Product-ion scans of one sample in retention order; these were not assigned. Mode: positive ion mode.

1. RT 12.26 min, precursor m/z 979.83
MZ=961.24|INT=12 MZ=935.17|INT=24 MZ=768.89|INT=15 MZ=502.86|INT=27 MZ=460.54|INT=11 MZ=428.81|INT=82 MZ=358.73|INT=100 MZ=341.77|INT=19 MZ=298.57|INT=67 MZ=280.92|INT=43

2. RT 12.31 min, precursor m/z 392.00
MZ=279.86|INT=4 MZ=278.75|INT=51 MZ=260.37|INT=12 MZ=166.75|INT=40 MZ=150.01|INT=6 MZ=149.02|INT=100

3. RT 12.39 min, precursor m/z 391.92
MZ=278.80|INT=60 MZ=260.56|INT=12 MZ=166.78|INT=43 MZ=150.05|INT=5 MZ=149.00|INT=100

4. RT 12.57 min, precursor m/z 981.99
MZ=894.45|INT=49 MZ=504.72|INT=78 MZ=429.66|INT=71 MZ=428.98|INT=44 MZ=360.50|INT=47 MZ=344.71|INT=71 MZ=327.06|INT=100 MZ=300.56|INT=61 MZ=299.53|INT=54 MZ=298.04|INT=69

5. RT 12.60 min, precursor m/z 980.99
MZ=502.78|INT=35 MZ=429.91|INT=70 MZ=428.73|INT=58 MZ=358.82|INT=100 MZ=355.57|INT=50 MZ=354.83|INT=44 MZ=327.14|INT=42 MZ=325.30|INT=36 MZ=299.46|INT=50 MZ=298.42|INT=65

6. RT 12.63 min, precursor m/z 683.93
MZ=674.81|INT=22 MZ=603.83|INT=50 MZ=595.93|INT=37 MZ=574.75|INT=13 MZ=488.98|INT=18 MZ=428.69|INT=100 MZ=373.87|INT=35 MZ=372.38|INT=32 MZ=320.78|INT=15 MZ=282.53|INT=34

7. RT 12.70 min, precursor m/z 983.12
MZ=716.79|INT=34 MZ=504.36|INT=94 MZ=431.91|INT=39 MZ=360.30|INT=32 MZ=358.50|INT=100 MZ=355.82|INT=48 MZ=345.59|INT=40 MZ=330.08|INT=51 MZ=327.04|INT=45 MZ=299.85|INT=33

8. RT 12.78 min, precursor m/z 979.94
MZ=428.82|INT=100 MZ=414.97|INT=9 MZ=358.48|INT=100 MZ=356.69|INT=19 MZ=354.79|INT=26 MZ=342.16|INT=19 MZ=340.96|INT=10 MZ=327.14|INT=10 MZ=325.13|INT=16 MZ=298.61|INT=22

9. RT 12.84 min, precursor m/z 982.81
MZ=983.13|INT=69 MZ=965.59|INT=29 MZ=932.65|INT=40 MZ=505.93|INT=27 MZ=430.92|INT=60 MZ=429.85|INT=100 MZ=359.36|INT=53 MZ=358.23|INT=37 MZ=356.02|INT=31 MZ=341.94|INT=27

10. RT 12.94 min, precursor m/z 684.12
MZ=569.07|INT=27 MZ=568.15|INT=9 MZ=535.72|INT=13 MZ=531.47|INT=19 MZ=428.69|INT=100 MZ=358.62|INT=38 MZ=355.91|INT=12 MZ=344.59|INT=14 MZ=325.08|INT=22 MZ=266.80|INT=12

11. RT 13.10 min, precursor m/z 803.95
MZ=756.49|INT=4 MZ=703.83|INT=8 MZ=677.58|INT=16 MZ=412.98|INT=100 MZ=300.98|INT=7

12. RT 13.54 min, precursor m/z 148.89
MZ=134.45|INT=30 MZ=133.78|INT=6 MZ=130.75|INT=10 MZ=129.71|INT=7 MZ=120.92|INT=8 MZ=116.64|INT=100 MZ=106.93|INT=27 MZ=102.52|INT=4

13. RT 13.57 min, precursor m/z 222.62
MZ=222.90|INT=10 MZ=207.73|INT=12 MZ=205.09|INT=17 MZ=193.72|INT=7 MZ=184.81|INT=38 MZ=176.68|INT=100 MZ=167.44|INT=30 MZ=149.83|INT=21 MZ=149.06|INT=13 MZ=122.63|INT=14

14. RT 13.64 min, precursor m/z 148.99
MZ=134.70|INT=19 MZ=133.58|INT=7 MZ=132.96|INT=6 MZ=129.84|INT=4 MZ=116.66|INT=100 MZ=116.05|INT=4 MZ=115.34|INT=8 MZ=102.68|INT=11 MZ=101.89|INT=8 MZ=84.46|INT=9

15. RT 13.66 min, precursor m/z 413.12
MZ=413.12|INT=100 MZ=394.95|INT=7 MZ=301.99|INT=6 MZ=300.93|INT=84 MZ=170.58|INT=4

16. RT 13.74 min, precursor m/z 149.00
MZ=148.63|INT=6 MZ=134.46|INT=45 MZ=131.04|INT=11 MZ=129.91|INT=26 MZ=116.67|INT=100 MZ=115.90|INT=6 MZ=101.74|INT=18

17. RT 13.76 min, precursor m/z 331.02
MZ=313.17|INT=18 MZ=303.82|INT=6 MZ=299.19|INT=16 MZ=294.98|INT=100 MZ=276.80|INT=6 MZ=206.32|INT=7 MZ=185.02|INT=9 MZ=164.72|INT=6 MZ=148.77|INT=12

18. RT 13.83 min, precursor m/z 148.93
MZ=148.73|INT=6 MZ=134.49|INT=19 MZ=116.67|INT=100 MZ=104.91|INT=6 MZ=104.05|INT=13 MZ=71.84|INT=5

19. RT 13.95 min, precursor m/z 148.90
MZ=148.78|INT=14 MZ=134.46|INT=84 MZ=129.78|INT=10 MZ=116.63|INT=100 MZ=104.94|INT=16 MZ=101.98|INT=5

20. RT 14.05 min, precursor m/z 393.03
MZ=280.77|INT=8 MZ=279.71|INT=53 MZ=278.71|INT=38 MZ=261.55|INT=21 MZ=260.18|INT=11 MZ=167.80|INT=22 MZ=166.78|INT=56 MZ=150.95|INT=7 MZ=150.11|INT=37 MZ=149.07|INT=100

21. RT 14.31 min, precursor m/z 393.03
MZ=279.75|INT=89 MZ=278.68|INT=25 MZ=261.47|INT=17 MZ=260.65|INT=7 MZ=168.82|INT=7 MZ=167.77|INT=30 MZ=166.69|INT=59 MZ=150.98|INT=7 MZ=149.99|INT=63 MZ=148.97|INT=100

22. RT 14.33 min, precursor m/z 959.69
MZ=959.42|INT=100 MZ=958.05|INT=34 MZ=912.26|INT=12 MZ=896.57|INT=27 MZ=887.29|INT=17 MZ=856.38|INT=11 MZ=715.11|INT=12 MZ=529.02|INT=22 MZ=500.94|INT=23 MZ=488.02|INT=14

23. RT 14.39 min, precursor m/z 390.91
MZ=278.69|INT=61 MZ=260.42|INT=19 MZ=166.72|INT=55 MZ=149.00|INT=100

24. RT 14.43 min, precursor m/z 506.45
MZ=488.07|INT=100 MZ=427.64|INT=21 MZ=413.93|INT=13 MZ=379.18|INT=11 MZ=368.59|INT=12 MZ=350.97|INT=17 MZ=328.26|INT=21 MZ=295.46|INT=13 MZ=148.76|INT=16 MZ=147.77|INT=17

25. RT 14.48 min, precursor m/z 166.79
MZ=152.47|INT=26 MZ=149.60|INT=14 MZ=148.91|INT=100 MZ=147.13|INT=17 MZ=134.69|INT=14 MZ=120.88|INT=10 MZ=119.98|INT=54 MZ=110.76|INT=6 MZ=106.73|INT=13 MZ=104.84|INT=7

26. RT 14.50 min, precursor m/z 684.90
MZ=488.71|INT=7 MZ=430.09|INT=12 MZ=428.81|INT=100 MZ=372.46|INT=6 MZ=359.51|INT=6 MZ=358.53|INT=48 MZ=357.90|INT=15 MZ=342.89|INT=7 MZ=341.36|INT=9 MZ=334.27|INT=11

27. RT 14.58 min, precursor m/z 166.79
MZ=148.91|INT=100 MZ=134.75|INT=26 MZ=119.97|INT=89 MZ=104.93|INT=24 MZ=99.78|INT=8

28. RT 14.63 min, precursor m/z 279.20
MZ=258.39|INT=4 MZ=204.48|INT=56 MZ=193.17|INT=5 MZ=166.74|INT=100 MZ=149.53|INT=5 MZ=148.88|INT=67 MZ=112.55|INT=5

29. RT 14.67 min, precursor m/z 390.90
MZ=278.73|INT=69 MZ=260.47|INT=17 MZ=166.74|INT=50 MZ=149.00|INT=100

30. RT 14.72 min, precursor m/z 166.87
MZ=162.85|INT=28 MZ=148.99|INT=100 MZ=134.81|INT=9 MZ=133.71|INT=10 MZ=119.97|INT=97 MZ=106.82|INT=12 MZ=96.45|INT=5

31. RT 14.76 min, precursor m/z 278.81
MZ=204.44|INT=88 MZ=180.31|INT=4 MZ=167.02|INT=4 MZ=166.42|INT=35 MZ=161.91|INT=17 MZ=148.96|INT=100

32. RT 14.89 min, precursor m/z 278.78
MZ=260.51|INT=11 MZ=240.85|INT=20 MZ=232.92|INT=15 MZ=204.61|INT=100 MZ=166.77|INT=70 MZ=148.67|INT=26 MZ=135.81|INT=6

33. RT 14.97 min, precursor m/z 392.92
MZ=279.77|INT=60 MZ=278.76|INT=37 MZ=261.52|INT=8 MZ=260.75|INT=12 MZ=167.79|INT=27 MZ=166.76|INT=47 MZ=149.96|INT=63 MZ=149.00|INT=100 MZ=113.61|INT=5

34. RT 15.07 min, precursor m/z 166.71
MZ=162.95|INT=16 MZ=151.63|INT=5 MZ=148.97|INT=100 MZ=147.65|INT=7 MZ=138.82|INT=6 MZ=134.71|INT=15 MZ=119.83|INT=30 MZ=109.09|INT=14

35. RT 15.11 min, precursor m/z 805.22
MZ=805.29|INT=10 MZ=772.87|INT=6 MZ=478.01|INT=19 MZ=442.64|INT=6 MZ=414.05|INT=100 MZ=413.07|INT=89 MZ=301.82|INT=5

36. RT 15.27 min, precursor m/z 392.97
MZ=279.73|INT=73 MZ=278.77|INT=47 MZ=261.51|INT=14 MZ=260.18|INT=6 MZ=167.78|INT=37 MZ=166.77|INT=39 MZ=151.00|INT=15 MZ=150.04|INT=49 MZ=149.01|INT=100 MZ=112.63|INT=7

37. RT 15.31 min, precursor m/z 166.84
MZ=163.07|INT=20 MZ=151.51|INT=6 MZ=148.94|INT=100 MZ=124.94|INT=10 MZ=120.88|INT=17 MZ=119.87|INT=67 MZ=107.52|INT=7

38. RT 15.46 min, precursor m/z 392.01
MZ=278.75|INT=71 MZ=260.42|INT=17 MZ=166.74|INT=63 MZ=162.92|INT=4 MZ=149.00|INT=100

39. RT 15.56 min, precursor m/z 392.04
MZ=278.70|INT=66 MZ=260.39|INT=17 MZ=166.75|INT=38 MZ=149.01|INT=100

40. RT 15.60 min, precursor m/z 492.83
MZ=479.46|INT=46 MZ=418.73|INT=43 MZ=411.61|INT=100 MZ=398.51|INT=68 MZ=380.73|INT=71 MZ=379.81|INT=63 MZ=334.73|INT=75 MZ=288.97|INT=33 MZ=268.59|INT=68 MZ=266.77|INT=88

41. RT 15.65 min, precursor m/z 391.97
MZ=278.70|INT=74 MZ=260.53|INT=15 MZ=166.74|INT=43 MZ=148.98|INT=100

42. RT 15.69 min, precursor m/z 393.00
MZ=280.88|INT=9 MZ=279.75|INT=46 MZ=278.81|INT=33 MZ=261.67|INT=6 MZ=260.99|INT=15 MZ=167.77|INT=33 MZ=166.79|INT=42 MZ=166.01|INT=4 MZ=150.04|INT=44 MZ=149.02|INT=100

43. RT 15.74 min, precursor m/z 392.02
MZ=279.81|INT=4 MZ=278.74|INT=62 MZ=260.51|INT=18 MZ=166.69|INT=43 MZ=149.00|INT=100

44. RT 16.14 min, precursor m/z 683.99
MZ=620.05|INT=15 MZ=607.14|INT=12 MZ=508.93|INT=13 MZ=428.80|INT=100 MZ=372.66|INT=9 MZ=358.10|INT=15 MZ=354.56|INT=16 MZ=324.62|INT=18 MZ=303.89|INT=14 MZ=284.56|INT=11

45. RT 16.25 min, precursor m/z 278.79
MZ=278.79|INT=11 MZ=270.48|INT=32 MZ=266.44|INT=8 MZ=261.75|INT=11 MZ=222.80|INT=17 MZ=204.42|INT=42 MZ=178.32|INT=10 MZ=166.70|INT=100 MZ=161.07|INT=16 MZ=149.01|INT=21

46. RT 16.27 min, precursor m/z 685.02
MZ=572.94|INT=15 MZ=571.89|INT=17 MZ=429.75|INT=31 MZ=428.89|INT=100 MZ=372.50|INT=16 MZ=359.55|INT=14 MZ=358.72|INT=41 MZ=357.93|INT=55 MZ=356.54|INT=12 MZ=330.61|INT=13

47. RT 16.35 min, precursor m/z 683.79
MZ=665.06|INT=9 MZ=428.88|INT=100 MZ=428.26|INT=7 MZ=372.69|INT=6 MZ=358.42|INT=56 MZ=354.67|INT=14 MZ=342.42|INT=9 MZ=316.68|INT=7 MZ=298.55|INT=7 MZ=284.70|INT=9

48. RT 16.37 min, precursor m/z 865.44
MZ=847.32|INT=20 MZ=707.20|INT=41 MZ=507.07|INT=19 MZ=506.32|INT=100 MZ=492.41|INT=21 MZ=491.63|INT=23 MZ=490.75|INT=32 MZ=474.93|INT=100 MZ=352.24|INT=43 MZ=334.39|INT=34

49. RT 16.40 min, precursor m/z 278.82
MZ=260.08|INT=5 MZ=232.86|INT=6 MZ=204.49|INT=43 MZ=166.72|INT=100 MZ=163.38|INT=8 MZ=149.01|INT=58

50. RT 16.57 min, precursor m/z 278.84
MZ=264.42|INT=18 MZ=250.45|INT=23 MZ=243.29|INT=25 MZ=242.27|INT=13 MZ=233.03|INT=24 MZ=204.67|INT=74 MZ=203.85|INT=25 MZ=194.90|INT=16 MZ=166.83|INT=100 MZ=148.98|INT=79

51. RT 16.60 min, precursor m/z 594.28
MZ=577.02|INT=100 MZ=575.38|INT=14 MZ=563.86|INT=5 MZ=562.19|INT=14 MZ=490.68|INT=34 MZ=488.44|INT=18 MZ=413.69|INT=9 MZ=383.74|INT=9

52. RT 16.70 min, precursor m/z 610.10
MZ=489.03|INT=12 MZ=386.91|INT=6 MZ=386.24|INT=47 MZ=371.02|INT=15 MZ=354.85|INT=100 MZ=298.55|INT=28 MZ=284.70|INT=65 MZ=282.75|INT=7 MZ=268.59|INT=5 MZ=238.21|INT=8

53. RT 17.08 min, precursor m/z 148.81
MZ=148.69|INT=4 MZ=134.51|INT=29 MZ=129.89|INT=7 MZ=125.79|INT=4 MZ=119.86|INT=8 MZ=116.63|INT=100 MZ=115.27|INT=13 MZ=102.92|INT=11

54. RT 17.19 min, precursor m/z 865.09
MZ=819.92|INT=12 MZ=732.41|INT=16 MZ=505.59|INT=41 MZ=492.02|INT=37 MZ=490.63|INT=26 MZ=474.92|INT=100 MZ=380.30|INT=15 MZ=352.33|INT=18 MZ=348.57|INT=22 MZ=334.65|INT=32

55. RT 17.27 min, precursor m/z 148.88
MZ=134.46|INT=19 MZ=130.95|INT=5 MZ=129.90|INT=10 MZ=116.67|INT=100 MZ=116.01|INT=11 MZ=101.79|INT=6

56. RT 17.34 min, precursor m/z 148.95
MZ=148.63|INT=5 MZ=134.55|INT=27 MZ=130.07|INT=8 MZ=116.61|INT=100 MZ=115.56|INT=10

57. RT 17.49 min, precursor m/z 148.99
MZ=148.64|INT=11 MZ=134.64|INT=44 MZ=116.62|INT=100

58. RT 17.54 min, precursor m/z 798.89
MZ=797.15|INT=22 MZ=770.71|INT=13 MZ=754.31|INT=31 MZ=746.04|INT=12 MZ=716.78|INT=100 MZ=685.48|INT=30 MZ=678.05|INT=21 MZ=651.04|INT=57 MZ=562.42|INT=10 MZ=552.73|INT=20

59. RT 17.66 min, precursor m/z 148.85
MZ=148.47|INT=7 MZ=135.26|INT=5 MZ=134.56|INT=14 MZ=129.91|INT=12 MZ=126.01|INT=5 MZ=116.70|INT=100 MZ=115.95|INT=9 MZ=72.74|INT=5

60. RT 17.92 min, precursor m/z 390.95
MZ=278.73|INT=55 MZ=260.59|INT=16 MZ=166.76|INT=43 MZ=163.00|INT=5 MZ=148.98|INT=100

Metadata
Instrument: LCQ Advantage
This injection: run type: medium control; treatment: untreated
Title: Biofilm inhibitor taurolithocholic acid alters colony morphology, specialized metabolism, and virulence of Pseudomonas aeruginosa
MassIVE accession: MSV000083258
